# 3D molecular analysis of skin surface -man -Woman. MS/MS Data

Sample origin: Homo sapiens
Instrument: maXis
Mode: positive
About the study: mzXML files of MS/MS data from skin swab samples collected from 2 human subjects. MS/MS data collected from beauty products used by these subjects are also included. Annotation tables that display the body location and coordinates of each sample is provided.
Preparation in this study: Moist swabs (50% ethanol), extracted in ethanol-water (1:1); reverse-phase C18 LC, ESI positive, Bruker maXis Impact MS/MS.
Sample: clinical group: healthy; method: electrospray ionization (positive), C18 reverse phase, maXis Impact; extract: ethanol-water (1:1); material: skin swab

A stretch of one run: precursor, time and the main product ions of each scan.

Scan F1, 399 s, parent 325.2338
Product m/z | RelativeIntensity
:-: | :-:
109.094 | 158
142.979 | 110
205.224 | 97
205.986 | 143
214.212 | 70
217.188 | 125
249.243 | 158
259.164 | 100
265.151 | 131
269.769 | 88
279.251 | 85
280.916 | 70
285.289 | 107
288.251 | 52
307.182 | 119
323.135 | 46
323.210 | 122
323.222 | 104
323.252 | 198
325.234 | 999

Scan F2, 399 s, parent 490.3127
Product m/z | RelativeIntensity
:-: | :-:
95.081 | 259
125.091 | 209
176.019 | 204
237.150 | 219
243.151 | 253
253.198 | 224
257.162 | 219
283.923 | 318
333.204 | 209
338.726 | 263
342.358 | 224
343.165 | 209
398.017 | 244
407.197 | 259
457.292 | 229
473.363 | 214
475.730 | 268
479.326 | 268
487.356 | 224
488.302 | 388
488.367 | 358
490.311 | 999

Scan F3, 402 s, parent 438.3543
Product m/z | RelativeIntensity
:-: | :-:
165.087 | 180
228.927 | 183
233.192 | 172
251.166 | 191
290.360 | 198
304.093 | 150
330.113 | 161
336.295 | 191
338.331 | 176
340.208 | 176
351.189 | 165
355.274 | 187
356.280 | 457
357.291 | 157
370.206 | 157
379.193 | 153
397.194 | 262
402.249 | 183
402.780 | 221
405.184 | 183
436.381 | 153
438.357 | 999

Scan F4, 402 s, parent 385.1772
Product m/z | RelativeIntensity
:-: | :-:
120.088 | 72
142.939 | 91
172.128 | 79
209.048 | 82
227.062 | 91
227.130 | 53
243.211 | 62
257.163 | 84
287.165 | 55
292.855 | 62
296.908 | 60
297.278 | 77
324.181 | 63
334.197 | 99
342.213 | 127
343.237 | 86
361.248 | 60
372.730 | 53
383.186 | 999
383.272 | 57
383.390 | 72
385.178 | 882

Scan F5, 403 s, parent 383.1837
Product m/z | RelativeIntensity
:-: | :-:
91.864 | 61
103.056 | 46
112.070 | 41
142.932 | 42
147.115 | 57
190.967 | 57
218.104 | 57
243.046 | 45
271.284 | 43
273.333 | 52
318.715 | 38
320.166 | 43
324.321 | 53
340.182 | 41
341.214 | 118
342.205 | 42
359.227 | 62
381.183 | 40
381.228 | 45
381.259 | 67
381.339 | 53
383.183 | 999

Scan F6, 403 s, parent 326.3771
Product m/z | RelativeIntensity
:-: | :-:
112.152 | 65
143.031 | 59
178.976 | 65
181.155 | 100
184.205 | 71
186.212 | 57
187.221 | 35
219.016 | 86
221.816 | 104
227.070 | 65
285.277 | 82
299.003 | 69
308.139 | 84
308.296 | 71
324.328 | 80
326.376 | 999

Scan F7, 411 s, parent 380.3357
Product m/z | RelativeIntensity
:-: | :-:
110.971 | 425
127.898 | 366
129.042 | 406
133.082 | 386
151.089 | 455
165.126 | 356
177.112 | 415
185.184 | 386
197.230 | 534
203.983 | 435
211.926 | 455
281.257 | 435
294.119 | 564
297.233 | 396
312.036 | 475
319.293 | 386
324.332 | 415
335.187 | 504
339.217 | 366
363.318 | 999
364.302 | 366
378.236 | 455

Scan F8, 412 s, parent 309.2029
Product m/z | RelativeIntensity
:-: | :-:
109.098 | 132
135.042 | 175
136.003 | 188
150.095 | 124
153.118 | 196
169.116 | 196
177.159 | 154
186.940 | 124
221.144 | 85
232.952 | 115
251.220 | 201
253.195 | 171
255.900 | 111
265.251 | 175
265.300 | 154
267.190 | 120
290.147 | 188
290.181 | 230
291.270 | 111
309.205 | 999

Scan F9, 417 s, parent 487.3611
Product m/z | RelativeIntensity
:-: | :-:
91.050 | 78
106.050 | 152
147.048 | 117
207.190 | 78
214.108 | 81
238.202 | 78
243.210 | 80
273.123 | 103
299.206 | 90
366.189 | 74
375.312 | 78
395.721 | 81
404.263 | 123
423.226 | 137
425.204 | 74
427.206 | 251
433.705 | 105
443.202 | 83
457.684 | 80
485.287 | 107
485.800 | 83
487.362 | 999

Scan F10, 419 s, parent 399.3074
Product m/z | RelativeIntensity
:-: | :-:
115.111 | 72
178.207 | 47
191.033 | 56
199.098 | 67
199.801 | 46
210.163 | 62
210.986 | 49
254.206 | 53
273.097 | 48
296.294 | 49
303.296 | 60
307.252 | 48
311.291 | 352
312.301 | 53
326.975 | 46
341.306 | 66
381.319 | 44
388.315 | 47
397.236 | 58
397.267 | 52
397.349 | 56
399.307 | 999

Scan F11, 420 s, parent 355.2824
Product m/z | RelativeIntensity
:-: | :-:
95.097 | 33
141.030 | 29
190.033 | 55
195.134 | 52
200.074 | 55
223.182 | 61
231.051 | 49
243.142 | 38
263.242 | 42
265.106 | 52
292.705 | 46
301.679 | 53
303.292 | 55
311.189 | 31
313.289 | 98
322.124 | 46
331.303 | 39
333.297 | 60
350.012 | 27
353.272 | 116
353.350 | 47
355.280 | 999

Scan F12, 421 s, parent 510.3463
Product m/z | RelativeIntensity
:-: | :-:
121.100 | 220
149.179 | 220
200.054 | 354
226.180 | 206
260.174 | 255
273.064 | 202
285.286 | 229
291.769 | 273
298.229 | 224
311.286 | 439
312.298 | 260
325.271 | 314
363.706 | 211
372.265 | 237
397.281 | 345
421.194 | 340
422.194 | 215
427.214 | 479
449.802 | 273
503.862 | 211
507.367 | 229
510.346 | 999

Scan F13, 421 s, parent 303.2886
Product m/z | RelativeIntensity
:-: | :-:
107.066 | 905
110.969 | 622
113.128 | 452
187.954 | 999
207.136 | 471
229.032 | 697
229.183 | 452
244.043 | 415
259.052 | 735
263.087 | 622
265.248 | 697
283.129 | 603
284.161 | 773
285.986 | 264
287.128 | 226
293.944 | 94
301.123 | 622
301.310 | 585

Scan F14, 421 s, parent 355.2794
Product m/z | RelativeIntensity
:-: | :-:
125.018 | 79
162.089 | 152
174.119 | 122
215.984 | 98
269.041 | 98
285.011 | 119
285.175 | 152
285.733 | 125
288.316 | 87
297.275 | 92
304.059 | 130
313.297 | 171
314.288 | 252
314.314 | 100
321.325 | 109
331.304 | 90
340.355 | 106
346.962 | 117
350.216 | 122
353.270 | 90
353.352 | 133
355.281 | 999

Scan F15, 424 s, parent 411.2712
Product m/z | RelativeIntensity
:-: | :-:
133.104 | 91
151.150 | 80
240.206 | 76
242.057 | 91
261.254 | 87
269.184 | 78
307.689 | 109
311.182 | 109
311.291 | 113
312.294 | 91
334.018 | 102
335.223 | 67
339.012 | 83
350.340 | 87
352.302 | 74
354.325 | 82
365.275 | 100
402.688 | 67
408.870 | 72
409.197 | 580
409.757 | 143
411.269 | 999

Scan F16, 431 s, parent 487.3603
Product m/z | RelativeIntensity
:-: | :-:
106.088 | 34
127.887 | 32
132.043 | 32
133.102 | 36
134.084 | 31
177.077 | 32
210.856 | 31
223.816 | 38
249.199 | 32
281.260 | 38
337.906 | 34
348.323 | 35
361.168 | 36
378.228 | 31
381.152 | 34
388.966 | 34
391.350 | 33
409.372 | 32
441.402 | 30
484.293 | 32
485.283 | 44
487.360 | 999

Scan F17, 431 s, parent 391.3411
Product m/z | RelativeIntensity
:-: | :-:
107.079 | 380
114.133 | 310
133.086 | 359
151.093 | 338
163.076 | 197
177.110 | 324
195.123 | 471
199.146 | 253
241.240 | 302
265.251 | 345
280.116 | 387
285.276 | 352
286.265 | 197
303.179 | 359
306.998 | 239
309.195 | 253
329.309 | 183
347.312 | 204
373.291 | 394
389.103 | 295
389.201 | 429
391.341 | 999

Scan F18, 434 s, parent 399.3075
Product m/z | RelativeIntensity
:-: | :-:
115.088 | 48
131.078 | 61
136.915 | 52
141.122 | 66
145.088 | 53
184.213 | 85
227.166 | 52
240.101 | 48
252.974 | 59
254.930 | 49
310.311 | 80
315.010 | 53
322.878 | 62
339.269 | 46
356.430 | 68
357.283 | 70
361.180 | 103
394.480 | 52
397.195 | 89
397.273 | 261
397.328 | 58
399.308 | 999

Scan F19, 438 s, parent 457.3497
Product m/z | RelativeIntensity
:-: | :-:
80.026 | 72
141.006 | 95
149.085 | 79
159.116 | 74
167.953 | 80
232.126 | 80
233.110 | 75
250.152 | 90
291.185 | 70
343.110 | 77
367.258 | 79
374.761 | 65
383.195 | 67
389.457 | 80
393.927 | 70
396.091 | 79
420.211 | 117
435.747 | 89
438.326 | 95
455.269 | 142
455.327 | 110
457.350 | 999

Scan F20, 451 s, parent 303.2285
Product m/z | RelativeIntensity
:-: | :-:
93.882 | 856
107.069 | 228
147.108 | 428
223.093 | 585
233.107 | 471
263.136 | 628
281.167 | 442
287.144 | 442
288.120 | 785
299.203 | 528
303.225 | 999

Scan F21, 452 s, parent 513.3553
Product m/z | RelativeIntensity
:-: | :-:
166.091 | 145
171.140 | 165
187.104 | 139
217.129 | 159
259.119 | 139
267.154 | 142
283.264 | 272
332.199 | 162
357.232 | 159
374.765 | 185
379.266 | 145
385.250 | 139
389.229 | 151
397.271 | 672
398.271 | 379
426.310 | 165
454.293 | 159
455.311 | 298
456.322 | 177
489.950 | 142
511.354 | 217
513.356 | 999

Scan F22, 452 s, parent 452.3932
Product m/z | RelativeIntensity
:-: | :-:
85.937 | 123
133.079 | 179
161.112 | 145
178.112 | 145
195.000 | 123
197.227 | 154
201.156 | 114
239.146 | 329
287.296 | 131
314.173 | 159
343.173 | 134
348.197 | 117
370.183 | 114
371.214 | 128
391.347 | 246
404.215 | 123
412.071 | 148
413.263 | 120
435.367 | 999
436.375 | 519
437.381 | 123
450.280 | 142

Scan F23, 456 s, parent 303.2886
Product m/z | RelativeIntensity
:-: | :-:
107.068 | 999
135.116 | 534
147.923 | 58
229.026 | 349
260.981 | 262
261.058 | 262
272.190 | 97
301.135 | 495

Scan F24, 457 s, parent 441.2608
Product m/z | RelativeIntensity
:-: | :-:
119.080 | 150
123.116 | 138
131.064 | 117
132.980 | 129
141.098 | 126
164.148 | 111
200.144 | 150
213.081 | 123
240.261 | 171
297.717 | 160
303.250 | 196
305.222 | 160
311.157 | 117
328.156 | 147
345.200 | 162
379.980 | 123
423.349 | 165
439.260 | 120
439.309 | 138
439.381 | 144
439.514 | 126
441.261 | 999

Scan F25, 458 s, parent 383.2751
Product m/z | RelativeIntensity
:-: | :-:
133.980 | 101
146.990 | 156
151.150 | 178
177.151 | 149
187.147 | 114
241.219 | 88
245.144 | 169
261.206 | 165
273.027 | 175
273.070 | 120
292.034 | 104
309.237 | 175
313.205 | 123
325.221 | 152
326.212 | 136
335.154 | 133
363.255 | 162
366.364 | 126
369.314 | 107
381.260 | 110
381.291 | 671
383.277 | 999

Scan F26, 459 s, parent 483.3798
Product m/z | RelativeIntensity
:-: | :-:
109.096 | 80
135.084 | 93
144.073 | 107
195.109 | 84
200.066 | 62
225.160 | 99
234.068 | 76
235.122 | 115
247.177 | 80
348.223 | 93
351.342 | 68
368.172 | 66
418.295 | 87
442.301 | 80
469.358 | 82
480.364 | 80
481.244 | 103
481.295 | 87
481.315 | 72
481.360 | 338
481.802 | 155
483.378 | 999

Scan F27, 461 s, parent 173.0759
Product m/z | RelativeIntensity
:-: | :-:
131.073 | 199
155.063 | 254
159.088 | 157
173.075 | 999

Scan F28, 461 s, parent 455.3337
Product m/z | RelativeIntensity
:-: | :-:
173.080 | 606
180.976 | 572
207.145 | 550
227.049 | 561
252.933 | 483
289.249 | 584
296.254 | 471
299.719 | 539
307.204 | 527
308.192 | 628
317.133 | 449
321.236 | 494
322.114 | 584
323.275 | 572
341.108 | 550
382.280 | 527
387.179 | 460
398.733 | 539
401.336 | 471
421.337 | 527
436.408 | 494
453.315 | 999

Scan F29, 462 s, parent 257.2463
Product m/z | RelativeIntensity
:-: | :-:
95.081 | 178
101.056 | 216
120.131 | 194
137.124 | 100
139.108 | 272
145.117 | 211
150.136 | 194
197.171 | 316
222.232 | 228
225.131 | 233
226.129 | 294
228.139 | 200
244.802 | 261
255.229 | 205
255.283 | 117
257.249 | 999

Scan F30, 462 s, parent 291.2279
Product m/z | RelativeIntensity
:-: | :-:
102.087 | 104
122.971 | 96
142.112 | 109
149.017 | 94
151.111 | 99
160.131 | 999
160.853 | 43
161.034 | 56
161.134 | 147
162.180 | 112
215.117 | 68
261.135 | 140
273.215 | 231
274.226 | 91
280.124 | 145
289.155 | 104

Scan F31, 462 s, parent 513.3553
Product m/z | RelativeIntensity
:-: | :-:
95.085 | 98
177.085 | 82
217.115 | 108
229.162 | 82
232.130 | 87
240.228 | 82
255.242 | 98
290.876 | 91
304.983 | 91
354.254 | 293
355.258 | 197
369.246 | 123
369.728 | 81
371.255 | 185
381.269 | 118
397.269 | 125
455.311 | 178
455.970 | 93
456.316 | 171
499.009 | 93
511.330 | 110
513.354 | 999

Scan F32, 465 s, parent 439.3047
Product m/z | RelativeIntensity
:-: | :-:
137.129 | 100
145.957 | 111
178.120 | 117
183.140 | 98
185.157 | 136
187.145 | 133
222.181 | 95
255.264 | 109
258.079 | 95
272.334 | 106
361.337 | 119
374.326 | 100
382.195 | 111
383.440 | 92
391.183 | 147
394.283 | 100
423.357 | 106
437.246 | 215
437.302 | 586
437.352 | 103
437.797 | 122
439.304 | 999

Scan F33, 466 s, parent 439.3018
Product m/z | RelativeIntensity
:-: | :-:
135.123 | 130
149.128 | 117
163.117 | 102
177.109 | 89
177.162 | 146
193.077 | 138
199.003 | 94
281.143 | 117
289.144 | 89
320.904 | 107
324.138 | 89
339.108 | 89
342.826 | 104
358.220 | 83
363.255 | 104
395.366 | 81
397.383 | 99
400.212 | 117
405.300 | 97
437.242 | 339
437.305 | 451
439.304 | 999

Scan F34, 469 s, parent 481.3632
Product m/z | RelativeIntensity
:-: | :-:
127.979 | 48
199.107 | 47
264.766 | 46
282.975 | 50
291.022 | 55
295.193 | 56
297.141 | 65
299.262 | 48
323.290 | 46
331.253 | 53
338.306 | 46
341.303 | 50
383.328 | 49
400.257 | 53
411.230 | 83
413.855 | 46
471.522 | 53
475.566 | 50
478.312 | 65
478.404 | 53
479.352 | 184
481.365 | 999

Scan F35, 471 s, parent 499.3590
Product m/z | RelativeIntensity
:-: | :-:
149.097 | 105
160.111 | 109
167.036 | 96
220.063 | 80
292.732 | 86
301.179 | 86
357.227 | 88
375.120 | 84
381.274 | 158
383.299 | 94
408.166 | 86
409.893 | 88
411.207 | 86
439.314 | 211
440.322 | 90
455.337 | 90
479.410 | 88
481.338 | 92
496.339 | 152
496.820 | 86
497.359 | 999
499.362 | 753

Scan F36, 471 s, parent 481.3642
Product m/z | RelativeIntensity
:-: | :-:
121.060 | 57
143.084 | 53
194.903 | 62
195.092 | 44
200.967 | 43
240.178 | 53
284.265 | 60
325.293 | 52
333.277 | 53
339.155 | 66
366.829 | 50
380.395 | 59
387.198 | 60
404.448 | 53
411.209 | 50
411.320 | 58
431.239 | 43
433.693 | 45
458.476 | 62
471.059 | 51
479.352 | 229
481.362 | 999

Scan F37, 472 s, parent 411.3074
Product m/z | RelativeIntensity
:-: | :-:
135.000 | 39
142.938 | 41
190.132 | 34
226.941 | 41
265.251 | 38
284.265 | 53
320.704 | 49
325.979 | 44
343.206 | 31
351.189 | 50
353.236 | 42
353.277 | 42
369.246 | 22
371.237 | 52
385.122 | 26
393.244 | 27
394.405 | 55
395.406 | 32
396.170 | 44
397.438 | 48
406.784 | 26
411.307 | 999

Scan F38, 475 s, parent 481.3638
Product m/z | RelativeIntensity
:-: | :-:
115.868 | 53
172.102 | 39
193.902 | 34
197.121 | 40
227.127 | 37
260.168 | 40
268.251 | 35
271.160 | 35
279.108 | 34
283.166 | 38
323.232 | 34
345.196 | 34
373.210 | 34
373.806 | 34
383.337 | 40
397.300 | 35
450.103 | 44
466.359 | 35
468.480 | 40
478.395 | 38
479.342 | 211
481.365 | 999

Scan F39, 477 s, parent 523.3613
Product m/z | RelativeIntensity
:-: | :-:
209.077 | 29
241.145 | 22
255.223 | 23
267.278 | 22
268.121 | 21
270.237 | 22
294.328 | 27
329.202 | 25
392.696 | 23
407.326 | 27
414.101 | 25
419.036 | 25
427.692 | 23
428.882 | 31
436.250 | 23
450.247 | 23
453.381 | 24
458.877 | 24
489.361 | 23
499.316 | 30
521.345 | 219
523.360 | 999

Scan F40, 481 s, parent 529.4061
Product m/z | RelativeIntensity
:-: | :-:
89.942 | 102
167.066 | 86
174.035 | 88
178.053 | 86
207.104 | 90
221.112 | 102
236.975 | 105
239.205 | 98
245.182 | 88
257.195 | 86
257.795 | 107
259.167 | 132
281.216 | 86
288.223 | 111
305.207 | 94
321.235 | 86
331.221 | 90
431.276 | 165
449.229 | 115
526.345 | 136
527.371 | 113
529.409 | 999

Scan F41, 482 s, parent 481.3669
Product m/z | RelativeIntensity
:-: | :-:
171.088 | 42
215.172 | 38
243.176 | 117
287.836 | 39
289.094 | 35
295.254 | 49
320.933 | 42
361.210 | 57
361.244 | 45
364.371 | 68
370.934 | 47
373.656 | 49
381.320 | 52
385.274 | 70
397.316 | 49
413.235 | 56
437.277 | 36
443.277 | 51
454.734 | 41
479.144 | 42
479.351 | 205
481.364 | 999

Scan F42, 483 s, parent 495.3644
Product m/z | RelativeIntensity
:-: | :-:
134.998 | 421
176.125 | 144
198.232 | 147
250.183 | 144
287.195 | 281
312.243 | 157
349.990 | 167
377.169 | 154
381.276 | 982
382.277 | 498
395.295 | 147
413.308 | 220
423.287 | 274
433.263 | 230
439.315 | 999
440.317 | 207
455.241 | 164
465.087 | 150
490.149 | 157
492.844 | 207
493.343 | 170
495.361 | 986

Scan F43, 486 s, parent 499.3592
Product m/z | RelativeIntensity
:-: | :-:
99.047 | 52
249.140 | 52
323.232 | 51
344.235 | 62
349.405 | 52
354.228 | 57
356.250 | 50
369.265 | 54
381.277 | 320
382.283 | 227
403.659 | 49
423.282 | 72
438.310 | 48
439.319 | 171
440.317 | 60
474.508 | 61
475.266 | 52
481.403 | 88
496.335 | 66
497.361 | 612
497.827 | 50
499.360 | 999

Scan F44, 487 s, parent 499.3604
Product m/z | RelativeIntensity
:-: | :-:
249.152 | 92
269.256 | 84
289.216 | 84
343.387 | 116
380.997 | 90
381.275 | 525
382.279 | 220
383.288 | 130
391.727 | 84
395.287 | 145
423.281 | 108
437.144 | 84
437.319 | 90
438.311 | 196
439.319 | 354
481.412 | 94
481.449 | 123
495.356 | 95
496.417 | 95
496.466 | 88
497.362 | 654
499.360 | 999

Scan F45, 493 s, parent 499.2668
Product m/z | RelativeIntensity
:-: | :-:
94.133 | 40
107.005 | 38
127.002 | 50
142.936 | 42
224.090 | 45
226.959 | 51
369.387 | 46
375.281 | 61
381.331 | 43
382.288 | 46
423.287 | 45
437.229 | 42
438.243 | 41
442.666 | 46
458.276 | 57
459.034 | 46
495.844 | 202
496.124 | 40
496.344 | 117
497.253 | 40
497.352 | 280
499.265 | 999

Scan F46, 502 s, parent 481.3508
Product m/z | RelativeIntensity
:-: | :-:
132.982 | 19
147.118 | 26
167.041 | 23
190.091 | 23
257.282 | 24
273.755 | 19
283.226 | 22
287.141 | 22
296.335 | 23
311.073 | 19
313.275 | 21
339.775 | 23
371.709 | 25
381.292 | 23
383.331 | 19
420.790 | 21
439.110 | 17
446.812 | 23
453.941 | 20
479.223 | 17
479.348 | 163
481.352 | 999

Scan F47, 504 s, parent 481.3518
Product m/z | RelativeIntensity
:-: | :-:
98.857 | 39
155.105 | 75
156.942 | 39
196.136 | 50
236.810 | 33
257.105 | 44
266.982 | 37
272.246 | 40
292.307 | 42
333.833 | 40
342.237 | 48
354.366 | 38
405.376 | 37
438.872 | 36
439.239 | 42
441.661 | 34
447.367 | 34
469.354 | 43
475.080 | 41
478.299 | 38
479.352 | 213
481.357 | 999

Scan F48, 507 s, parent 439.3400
Product m/z | RelativeIntensity
:-: | :-:
107.083 | 36
137.129 | 38
228.172 | 49
286.215 | 48
286.713 | 45
305.897 | 49
315.073 | 52
318.324 | 49
340.259 | 35
377.207 | 41
396.269 | 38
399.289 | 40
404.143 | 54
414.940 | 38
420.349 | 47
423.360 | 51
424.365 | 41
437.228 | 87
437.326 | 110
437.435 | 41
437.780 | 47
439.338 | 999

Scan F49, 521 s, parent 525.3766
Product m/z | RelativeIntensity
:-: | :-:
133.072 | 135
191.174 | 125
203.143 | 138
235.196 | 122
259.197 | 141
265.164 | 125
270.227 | 128
279.206 | 144
305.678 | 162
378.051 | 117
390.900 | 133
414.227 | 114
436.300 | 144
457.540 | 141
474.803 | 138
490.762 | 117
505.414 | 117
508.460 | 183
509.479 | 130
522.379 | 175
522.607 | 197
525.376 | 999

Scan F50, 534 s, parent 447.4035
Product m/z | RelativeIntensity
:-: | :-:
99.116 | 318
113.130 | 507
117.084 | 674
127.146 | 439
155.184 | 348
174.077 | 310
175.133 | 401
197.226 | 325
198.232 | 363
222.826 | 310
255.269 | 999
313.319 | 969
314.308 | 568
315.317 | 303
364.166 | 348
365.938 | 340
371.363 | 348
376.980 | 363
381.296 | 356
381.355 | 462
382.336 | 424
447.398 | 726

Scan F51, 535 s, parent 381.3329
Product m/z | RelativeIntensity
:-: | :-:
164.132 | 79
177.027 | 67
193.974 | 45
208.780 | 59
241.006 | 37
244.986 | 60
264.843 | 54
270.980 | 64
294.260 | 37
315.001 | 69
315.035 | 54
315.095 | 59
315.926 | 59
316.010 | 49
331.829 | 59
336.142 | 33
338.346 | 33
364.865 | 55
367.344 | 52
374.823 | 37
378.721 | 40
381.332 | 999

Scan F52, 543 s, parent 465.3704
Product m/z | RelativeIntensity
:-: | :-:
117.089 | 60
122.902 | 28
135.003 | 61
203.180 | 48
218.913 | 37
226.947 | 37
227.739 | 31
260.955 | 37
283.267 | 41
299.172 | 34
315.007 | 39
333.234 | 31
382.230 | 48
385.818 | 29
425.223 | 42
442.407 | 40
460.819 | 30
462.529 | 38
463.107 | 48
463.309 | 112
463.778 | 88
465.373 | 999

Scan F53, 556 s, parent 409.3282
Product m/z | RelativeIntensity
:-: | :-:
135.047 | 999
242.010 | 333
242.084 | 510
243.964 | 455
253.193 | 455
262.264 | 466
271.074 | 388
283.229 | 544
297.016 | 444
313.875 | 544
315.114 | 322
327.361 | 555
361.243 | 322
384.071 | 411
396.667 | 333
398.325 | 377
406.920 | 400
407.237 | 433
407.273 | 455
407.329 | 311
407.369 | 388
407.490 | 433

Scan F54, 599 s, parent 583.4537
Product m/z | RelativeIntensity
:-: | :-:
107.962 | 147
134.998 | 167
242.917 | 150
270.987 | 157
309.979 | 136
310.907 | 201
312.971 | 136
379.949 | 136
380.900 | 143
446.909 | 143
451.385 | 140
516.989 | 150
565.028 | 174
580.427 | 665
580.492 | 140
580.808 | 177
580.916 | 188
580.952 | 205
581.353 | 140
581.413 | 723
581.912 | 443
583.455 | 999

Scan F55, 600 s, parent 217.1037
Product m/z | RelativeIntensity
:-: | :-:
83.067 | 47
94.864 | 50
171.104 | 68
217.104 | 999

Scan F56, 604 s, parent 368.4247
Product m/z | RelativeIntensity
:-: | :-:
91.050 | 246
96.918 | 460
133.100 | 278
204.177 | 396
220.831 | 246
228.981 | 389
260.239 | 293
268.261 | 317
279.802 | 40
285.939 | 428
352.194 | 87
365.272 | 198
366.418 | 262
368.428 | 999
